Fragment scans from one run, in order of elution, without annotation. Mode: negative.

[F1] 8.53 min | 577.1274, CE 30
(78.9593 3) / (201.0708 11) / (202.0788 100) / (203.0861 48) / (228.1678 2) / (281.2466 3) / (305.8852 3) / (325.1847 13)

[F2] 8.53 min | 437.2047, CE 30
(78.9593 3) / (90.1239 3) / (201.0709 10) / (202.0788 100) / (202.1021 5) / (203.0858 56) / (427.8169 3)

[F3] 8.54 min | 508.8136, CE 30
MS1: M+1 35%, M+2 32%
(61.9884 9) / (78.9590 14) / (116.9289 18) / (117.9288 5) / (119.0169 6) / (119.0496 3) / (126.0564 5) / (129.0678 4) / (189.0926 6) / (197.0938 4) / (201.0710 9) / (202.0788 100) / (203.0861 50) / (219.1753 4) / (293.1794 3) / (481.8038 4) / (490.7846 9) / (508.8141 46)

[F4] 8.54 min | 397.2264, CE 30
(61.9883 22) / (117.8521 3) / (198.0766 3) / (201.0722 5) / (202.0788 100) / (203.0864 43) / (346.6953 3) / (378.8366 7) / (378.8927 17) / (397.2258 41)

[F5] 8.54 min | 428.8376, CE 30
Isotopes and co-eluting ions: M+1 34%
(70.0439 3) / (76.9906 3) / (107.8892 3) / (116.9285 30) / (201.0709 5) / (202.0788 100) / (203.0863 48) / (286.3155 3) / (370.8870 3)

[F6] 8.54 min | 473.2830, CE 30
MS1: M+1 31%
(120.1274 3) / (201.0713 10) / (202.0788 100) / (202.1021 6) / (203.0864 68) / (473.2828 34)

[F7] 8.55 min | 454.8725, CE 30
(61.9883 15) / (78.9592 13) / (172.9581 7) / (201.0710 7) / (202.0552 7) / (202.0788 100) / (203.0863 58) / (219.1758 6) / (256.9613 5) / (412.8231 19) / (428.8130 6) / (428.8831 4) / (435.8076 5) / (436.8037 30) / (437.8035 10) / (445.7862 5) / (446.7996 5) / (454.8792 98)

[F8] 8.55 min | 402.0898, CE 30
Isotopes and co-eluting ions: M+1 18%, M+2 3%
(90.8729 3) / (96.9605 7) / (201.0715 4) / (202.0788 100) / (203.0863 52) / (223.1543 4) / (251.9492 3) / (402.0907 10)

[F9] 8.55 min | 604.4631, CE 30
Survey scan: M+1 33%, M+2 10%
(102.1338 3) / (201.0707 7) / (202.0551 5) / (202.0788 100) / (203.0859 49) / (463.7360 2) / (541.5300 3) / (604.4644 27)

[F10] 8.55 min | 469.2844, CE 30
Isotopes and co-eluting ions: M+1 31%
(61.9884 7) / (135.0688 3) / (200.9447 3) / (202.0553 6) / (202.0788 100) / (203.0860 46) / (336.2199 3) / (355.2695 3) / (370.8652 3) / (469.2837 24)

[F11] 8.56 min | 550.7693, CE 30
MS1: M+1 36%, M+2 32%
(105.0639 3) / (201.0704 7) / (202.0788 100) / (202.1023 5) / (203.0864 48) / (360.6748 3) / (532.7654 4) / (550.7687 9)

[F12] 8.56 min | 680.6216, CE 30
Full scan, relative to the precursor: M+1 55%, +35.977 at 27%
(78.9591 10) / (201.0721 7) / (202.0788 100) / (202.1021 6) / (203.0863 53) / (279.2339 6) / (284.2599 13) / (337.3498 13) / (339.1994 4) / (365.3429 4) / (382.3683 7) / (383.3537 12) / (408.3835 9) / (426.3981 6) / (650.6086 10) / (661.7773 4) / (662.7921 4) / (680.6202 48)

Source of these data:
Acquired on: Thermo Orbitrap Exploris 120
Study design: Untargeted metabolomics of wild-type and CRISPR TIGAR-knockout HT-29 Cl.16E goblet-like colon cells grown in bicarbonate-free DMEM with dialyzed serum. The design compares knockout with wild type, three biological replicates each, to see effects on the pentose phosphate pathway.
Sample: run type: pooled QC; chromatography: HILIC; ACQUITY UPLC BEH Amide (150 x 2.1 mm, 1.7 μm); material: Tumor cells
Study: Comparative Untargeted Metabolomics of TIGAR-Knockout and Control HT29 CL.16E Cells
